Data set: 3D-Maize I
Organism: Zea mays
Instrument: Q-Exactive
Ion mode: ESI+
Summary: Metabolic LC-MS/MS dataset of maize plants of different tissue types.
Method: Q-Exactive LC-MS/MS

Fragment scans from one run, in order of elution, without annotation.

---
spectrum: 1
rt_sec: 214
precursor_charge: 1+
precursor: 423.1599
peaks:
  104.9927: 65
  297.1670: 100
  298.1704: 20
  319.1525: 7
  337.1598: 54
  338.1689: 10
  345.1030: 7
  379.1696: 17

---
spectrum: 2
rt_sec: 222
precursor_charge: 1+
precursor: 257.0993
peaks:
  81.0715: 5
  87.0453: 6
  89.0610: 4
  109.1029: 5
  119.0865: 4
  133.1032: 4
  147.1178: 4
  155.0718: 7
  161.1343: 4
  241.9453: 4
  257.0990: 100

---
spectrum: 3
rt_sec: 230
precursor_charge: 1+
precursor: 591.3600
peaks:
  91.0555: 5
  105.0706: 5
  117.0709: 7
  233.1357: 14
  278.1901: 100
  279.1985: 21

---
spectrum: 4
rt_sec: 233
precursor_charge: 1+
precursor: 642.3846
peaks:
  81.0712: 7
  85.0291: 18
  97.0298: 5
  103.0405: 27
  109.1026: 8
  123.1185: 8
  127.0407: 33
  135.1184: 5
  145.0496: 25
  145.1025: 4
  147.1191: 8
  149.1342: 8
  159.1193: 14
  161.1347: 15
  163.0624: 23
  173.1353: 13
  175.1504: 11
  187.1512: 17
  201.1668: 10
  257.2302: 13
  271.0838: 4
  283.2131: 6
  283.2419: 100
  284.2453: 24
  301.2574: 17
  307.1067: 8

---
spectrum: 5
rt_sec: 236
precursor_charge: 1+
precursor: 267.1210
peaks:
  81.0713: 12
  87.0455: 44
  89.0610: 5
  95.0867: 12
  101.0601: 57
  103.0768: 12
  109.1025: 7
  133.1024: 5
  172.0967: 60
  173.1020: 4
  186.1125: 100
  187.1185: 10
  187.1496: 5
  205.1600: 8
  233.1565: 4
  253.1688: 4

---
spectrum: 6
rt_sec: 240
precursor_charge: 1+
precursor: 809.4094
peaks:
  102.0929: 17
  120.0447: 99
  122.0603: 100
  127.1132: 5
  167.0838: 18
  168.1037: 6
  185.1310: 20
  195.1130: 25
  210.1490: 39
  213.1277: 15
  221.0954: 16
  224.0732: 6
  239.1058: 12
  251.1436: 18
  252.0655: 43
  253.0702: 4
  269.0952: 4
  275.1781: 6
  293.1854: 24
  404.2617: 19
  482.2000: 15
  565.2410: 17

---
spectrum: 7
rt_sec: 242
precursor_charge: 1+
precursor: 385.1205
peaks:
  90.9490: 7
  91.0556: 13
  105.0711: 7
  107.0868: 6
  129.0710: 5
  143.0875: 14
  157.0664: 5
  157.1023: 6
  171.0818: 7
  171.1184: 7
  185.0989: 16
  185.1325: 39
  213.1282: 32
  214.1327: 5
  217.0334: 6
  231.0469: 24
  232.0507: 5
  239.0517: 29
  240.0577: 5
  241.0683: 21
  243.0349: 26
  255.0494: 5
  257.0661: 6
  259.0512: 5
  259.0783: 84
  260.0857: 17
  273.0623: 20
  277.0933: 12
  285.0623: 18
  303.0732: 48
  304.0745: 13
  305.0737: 6
  321.0839: 13
  344.1007: 35
  362.1046: 100
  363.1093: 25

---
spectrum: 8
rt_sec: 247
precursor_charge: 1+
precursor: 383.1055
peaks:
  90.9488: 5
  183.1195: 13
  211.1115: 37
  212.1176: 8
  220.9930: 14
  239.0554: 28
  257.0622: 43
  258.0708: 9
  283.0462: 8
  301.0205: 5
  301.0518: 100
  302.0554: 25
  342.0840: 9
  360.0890: 44
  361.0987: 11

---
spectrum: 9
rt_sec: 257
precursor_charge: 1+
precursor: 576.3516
peaks:
  250.1182: 26
  266.1124: 100
  267.1214: 16
  294.1107: 10
  353.1803: 32
  489.2824: 36
  490.2947: 11
  576.3492: 36

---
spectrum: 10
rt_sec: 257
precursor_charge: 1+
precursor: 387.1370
peaks:
  83.0505: 4
  89.0609: 5
  105.0710: 9
  109.1027: 27
  111.0454: 9
  129.0556: 7
  155.0704: 100
  173.0813: 42
  187.1510: 35
  199.0990: 6
  215.1463: 19
  217.1108: 21
  239.0538: 5
  241.0695: 16
  259.0812: 7
  261.1372: 6
  287.0757: 6
  305.0829: 48
  306.0895: 9
  323.0983: 6
  345.1590: 8
  346.1104: 38
  347.1162: 8
  364.1236: 8

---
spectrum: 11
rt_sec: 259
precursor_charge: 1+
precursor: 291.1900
peaks:
  87.0455: 94
  101.0612: 37
  107.0872: 4
  113.0600: 82
  113.9654: 5
  172.0968: 100
  173.1021: 7
  186.1127: 80
  187.1183: 15
  231.1416: 7
  269.0587: 8

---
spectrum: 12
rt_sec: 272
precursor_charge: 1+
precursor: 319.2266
peaks:
  81.0704: 84
  83.0861: 27
  93.0703: 53
  95.0860: 86
  105.0702: 26
  107.0858: 56
  109.1015: 69
  119.0858: 35
  121.1013: 44
  123.1170: 61
  133.1012: 44
  135.0805: 31
  135.1168: 94
  145.1011: 23
  147.1168: 33
  149.1324: 67
  153.0909: 31
  153.1272: 25
  159.1166: 27
  161.0959: 25
  163.0752: 21
  163.1480: 21
  173.1324: 23
  179.1067: 29
  191.1066: 53
  205.1222: 52
  219.1382: 32
  243.2107: 63
  253.1952: 21
  255.2104: 44
  271.2053: 44
  283.2055: 31
  289.2156: 21
  301.2158: 100
  302.2192: 29
  319.2256: 58

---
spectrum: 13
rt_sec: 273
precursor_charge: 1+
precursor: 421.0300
peaks:
  107.0614: 1
  124.9467: 1
  140.0283: 5
  156.0231: 4
  203.0370: 1
  220.9933: 1
  222.0003: 1
  230.0854: 1
  253.0570: 5
  258.0804: 2
  265.0527: 4
  272.2071: 1
  277.0558: 2
  281.0404: 1
  293.0516: 4
  339.0562: 1
  386.1710: 1
  403.0162: 1
  421.0253: 100

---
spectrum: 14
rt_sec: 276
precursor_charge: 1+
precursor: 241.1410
peaks:
  87.0446: 28
  88.0488: 5
  95.0870: 4
  109.1023: 3
  121.1029: 5
  133.1031: 4
  158.0812: 9
  161.1348: 4
  172.0967: 39
  173.1008: 16
  186.2241: 8
  195.1393: 3
  209.0596: 64
  210.0631: 12
  223.1695: 7
  241.1409: 100

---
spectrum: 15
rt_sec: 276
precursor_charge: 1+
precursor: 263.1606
peaks:
  86.0612: 5
  87.0456: 15
  158.0834: 100
  159.0865: 11
  172.0992: 21
  173.0829: 4
  235.0892: 4
  263.1616: 36

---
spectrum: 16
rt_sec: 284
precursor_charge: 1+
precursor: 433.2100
peaks:
  83.0497: 9
  111.0456: 14
  127.0755: 4
  129.0562: 6
  155.0703: 100
  156.0759: 9
  173.0808: 21
  217.1070: 14
  389.1804: 10
  433.2066: 36

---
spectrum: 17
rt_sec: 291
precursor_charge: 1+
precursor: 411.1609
peaks:
  81.0709: 1
  87.0451: 3
  121.8427: 1
  188.0939: 2
  255.9126: 2
  345.1714: 2
  411.1622: 100

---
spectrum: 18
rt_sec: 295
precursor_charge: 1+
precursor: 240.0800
peaks:
  86.0615: 4
  87.0446: 62
  95.0870: 4
  105.0339: 46
  109.1026: 4
  158.0812: 20
  163.0390: 67
  164.0448: 4
  172.0968: 100
  173.1007: 10

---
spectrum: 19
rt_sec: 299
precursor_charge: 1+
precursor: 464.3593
peaks:
  83.0868: 5
  84.0457: 16
  86.0613: 7
  95.0867: 8
  97.0297: 17
  109.1018: 5
  126.0568: 5
  144.0671: 6
  156.0679: 5
  278.2876: 13
  279.9391: 4
  284.2951: 28
  302.3063: 5
  308.2946: 27
  309.3032: 7
  326.3045: 41
  327.3141: 14
  350.3092: 5
  368.3212: 13
  410.3330: 17
  428.3371: 73
  429.3492: 27
  446.3473: 100
  447.3511: 35
  448.2774: 5

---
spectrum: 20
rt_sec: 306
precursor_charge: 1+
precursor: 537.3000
peaks:
  79.9260: 20
  95.0172: 22
  143.0191: 22
  185.0435: 25
  203.0539: 35
  270.3200: 100
  465.3156: 26

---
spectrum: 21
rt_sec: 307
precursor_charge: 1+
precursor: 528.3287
peaks:
  266.1122: 5
  425.2658: 21
  426.2695: 7
  441.2608: 100
  442.2640: 33
  443.2667: 4
  469.2555: 8
  528.3292: 44

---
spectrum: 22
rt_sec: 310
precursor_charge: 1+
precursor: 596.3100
peaks:
  144.1033: 7
  425.2667: 19
  426.2761: 8
  441.2606: 100
  442.2638: 33
  528.3292: 84
  529.3317: 37

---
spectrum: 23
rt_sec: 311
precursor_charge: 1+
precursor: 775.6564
peaks:
  89.0607: 9
  133.0870: 7
  236.1527: 43
  292.6909: 5
  331.2046: 7
  389.8617: 5
  433.1901: 5
  488.3453: 7
  506.3470: 100
  507.3612: 30
  617.4744: 5

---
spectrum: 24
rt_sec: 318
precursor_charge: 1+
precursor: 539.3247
peaks:
  87.0454: 2
  89.0611: 3
  130.9039: 1
  133.0868: 2
  144.0812: 1
  162.0927: 2
  298.9347: 2
  365.0649: 2
  374.0199: 2
  539.3196: 100

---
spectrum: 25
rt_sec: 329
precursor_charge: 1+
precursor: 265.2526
peaks:
  79.0556: 12
  81.0704: 77
  83.0861: 57
  85.0653: 20
  85.1019: 16
  93.0714: 28
  95.0859: 100
  97.0663: 14
  97.1017: 63
  98.9846: 55
  99.0817: 8
  107.0859: 31
  109.1015: 67
  111.0818: 10
  111.1184: 24
  119.0872: 13
  121.1013: 60
  123.1185: 33
  125.0977: 9
  133.1032: 11
  135.1168: 53
  137.1342: 20
  139.1135: 10
  147.1187: 10
  149.1326: 40
  151.1482: 15
  163.1504: 19
  165.1662: 13
  175.1504: 8
  177.1637: 17
  225.1276: 46
  231.2145: 10
  247.2083: 9
  247.2461: 56
  248.2495: 10
  249.2254: 10

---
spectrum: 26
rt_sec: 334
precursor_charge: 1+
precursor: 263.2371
peaks:
  79.0556: 14
  81.0705: 86
  83.0861: 24
  85.0662: 7
  85.1026: 9
  91.0549: 13
  93.0705: 25
  95.0860: 100
  97.0662: 7
  97.1027: 15
  105.0713: 11
  107.0859: 28
  109.1015: 67
  111.0807: 14
  119.0872: 20
  121.1015: 34
  123.1171: 37
  127.0768: 9
  133.1011: 30
  135.1170: 27
  137.0976: 7
  137.1342: 17
  147.1189: 21
  149.1326: 20
  151.1501: 13
  158.0833: 10
  161.1325: 25
  163.1479: 20
  165.1639: 20
  175.1479: 13
  177.1297: 9
  179.1820: 11
  189.1665: 10
  219.2129: 7
  245.2261: 63
  246.2303: 18

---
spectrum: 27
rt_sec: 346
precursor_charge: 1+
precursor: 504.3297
peaks:
  81.0712: 5
  83.0867: 4
  85.1026: 3
  87.0453: 3
  89.0613: 22
  95.0867: 11
  107.0874: 3
  109.1026: 14
  111.1180: 3
  123.1190: 3
  133.0877: 16
  135.1181: 4
  177.1140: 5
  190.1243: 3
  206.0540: 3
  209.1210: 3
  236.1290: 10
  236.1529: 38
  254.1410: 4
  299.0660: 4
  331.2044: 4
  332.1880: 5
  354.3443: 3
  392.2098: 4
  441.9061: 4
  444.3170: 20
  445.3185: 6
  459.3505: 18
  488.3463: 13
  504.3268: 100

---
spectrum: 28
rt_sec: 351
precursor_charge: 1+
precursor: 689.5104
peaks:
  81.0709: 9
  85.0773: 18
  89.0607: 8
  93.0712: 7
  95.0869: 17
  103.0877: 6
  107.0865: 5
  109.1022: 5
  133.0871: 6
  151.1139: 5
  330.2434: 4
  335.2271: 5
  337.2418: 5
  337.2777: 7
  353.2294: 100
  354.2398: 21
  409.2556: 73
  410.2679: 17
  459.3467: 4

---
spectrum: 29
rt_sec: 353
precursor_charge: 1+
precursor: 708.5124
peaks:
  327.0783: 10
  383.1403: 29
  384.1448: 9
  439.2032: 59
  440.2069: 18
  495.1975: 4
  495.2655: 100
  496.2692: 43
  497.2825: 4
  551.3282: 43
  552.3331: 24
  553.3476: 4
  607.3904: 42
  608.3947: 22
  663.4529: 34
  664.4575: 23
  665.4717: 4

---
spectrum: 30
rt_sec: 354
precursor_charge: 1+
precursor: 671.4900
peaks:
  80.8798: 3
  81.0712: 5
  83.0613: 4
  85.0774: 21
  87.0930: 5
  89.0609: 8
  93.0711: 5
  95.0868: 8
  107.0868: 6
  108.9460: 3
  109.1029: 5
  121.1025: 5
  131.0717: 5
  135.1173: 5
  151.1136: 4
  177.1136: 5
  182.0833: 4
  277.2188: 6
  284.1544: 21
  293.1420: 4
  293.2149: 5
  311.1525: 7
  344.1731: 4
  396.2812: 18
  456.2997: 12
  568.4197: 42
  671.4849: 100

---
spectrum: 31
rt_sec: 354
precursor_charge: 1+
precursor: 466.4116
peaks:
  81.0711: 7
  83.0868: 13
  85.0774: 4
  85.1025: 16
  89.0602: 100
  95.0870: 18
  97.1024: 7
  107.0870: 4
  109.1026: 4
  111.1177: 4
  133.0860: 64
  151.0980: 4
  177.1141: 6
  239.1484: 30
  447.3480: 4
  449.3924: 17
  450.3918: 4

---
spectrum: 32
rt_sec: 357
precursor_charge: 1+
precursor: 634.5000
peaks:
  81.0713: 12
  87.0454: 5
  93.0713: 12
  95.0867: 8
  109.1021: 5
  117.0927: 10
  121.1023: 7
  137.0973: 5
  151.1135: 8
  161.1338: 4
  175.1346: 5
  275.2036: 4
  277.2160: 100
  278.2193: 21
  289.1964: 11
  293.2138: 8
  295.2268: 58
  296.2306: 15
  317.1859: 25
  335.1955: 46
  447.3507: 5

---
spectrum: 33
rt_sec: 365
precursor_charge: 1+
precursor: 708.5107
peaks:
  85.0774: 7
  327.0773: 9
  383.1406: 34
  384.1442: 9
  439.2033: 57
  440.2060: 28
  495.2654: 100
  496.2690: 44
  497.2799: 7
  551.3284: 54
  552.3325: 29
  607.3904: 61
  608.3934: 38
  609.4103: 6
  663.4526: 49
  664.4576: 27
  665.4752: 7
  671.4989: 7

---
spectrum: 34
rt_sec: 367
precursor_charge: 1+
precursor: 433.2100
peaks:
  83.0497: 9
  101.0612: 4
  111.0457: 15
  127.0770: 5
  129.0563: 6
  155.0703: 100
  156.0760: 6
  173.0810: 24
  217.1105: 15
  389.1808: 9
  433.2123: 35

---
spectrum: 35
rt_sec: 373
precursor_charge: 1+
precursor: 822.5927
peaks:
  81.0714: 4
  83.0504: 7
  83.0868: 8
  85.0299: 67
  87.0452: 6
  88.0668: 4
  91.0583: 8
  93.0712: 7
  95.0866: 11
  96.8996: 6
  97.0659: 5
  97.1025: 6
  99.0126: 5
  109.1023: 9
  111.0454: 6
  117.0563: 25
  121.1022: 8
  129.0563: 21
  135.1183: 9
  163.0625: 24
  191.1797: 50
  192.1245: 11
  192.1843: 7
  209.1902: 51
  210.1965: 7
  223.9656: 5
  225.8902: 6
  227.2044: 24
  239.0940: 7
  241.2200: 100
  242.2229: 29
  259.2271: 14
  325.8479: 6
  433.3429: 5

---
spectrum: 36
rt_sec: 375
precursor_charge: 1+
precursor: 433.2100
peaks:
  83.0498: 10
  111.0457: 14
  127.0772: 5
  129.0563: 6
  149.0253: 4
  155.0703: 100
  156.0761: 10
  173.0810: 20
  217.1072: 16
  389.1801: 7
  433.2073: 35

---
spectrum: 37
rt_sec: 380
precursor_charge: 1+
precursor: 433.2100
peaks:
  83.0505: 5
  111.0456: 14
  127.0772: 5
  129.0564: 4
  149.0257: 5
  155.0702: 100
  156.0741: 9
  173.0809: 26
  217.1071: 17
  389.1805: 11
  433.2065: 44

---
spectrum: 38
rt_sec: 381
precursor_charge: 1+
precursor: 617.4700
peaks:
  81.0709: 4
  95.0866: 5
  109.1027: 4
  121.1021: 4
  161.1342: 4
  195.0992: 50
  235.1302: 22
  335.2191: 92
  336.2215: 25
  617.4749: 100

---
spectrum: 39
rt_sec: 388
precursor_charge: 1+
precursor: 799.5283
peaks:
  81.0714: 7
  85.0296: 2
  91.0401: 2
  93.0710: 3
  95.0869: 8
  97.0296: 3
  107.0868: 2
  109.1025: 3
  121.1024: 3
  135.1182: 2
  245.2289: 2
  262.2529: 50
  263.2560: 14
  519.2914: 23
  520.3067: 9
  521.3104: 20
  522.3200: 6
  600.5833: 6
  601.5818: 4
  799.5311: 100

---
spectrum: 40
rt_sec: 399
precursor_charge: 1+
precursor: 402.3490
peaks:
  83.0868: 4
  87.0453: 4
  97.1028: 3
  109.1023: 4
  111.1182: 3
  123.9660: 10
  129.0200: 11
  136.0518: 24
  137.0599: 48
  138.0679: 34
  139.0040: 2
  149.0977: 3
  150.0678: 16
  157.0149: 3
  163.0772: 10
  172.1153: 3
  177.0935: 59
  178.0955: 6
  191.1078: 3
  402.3487: 100
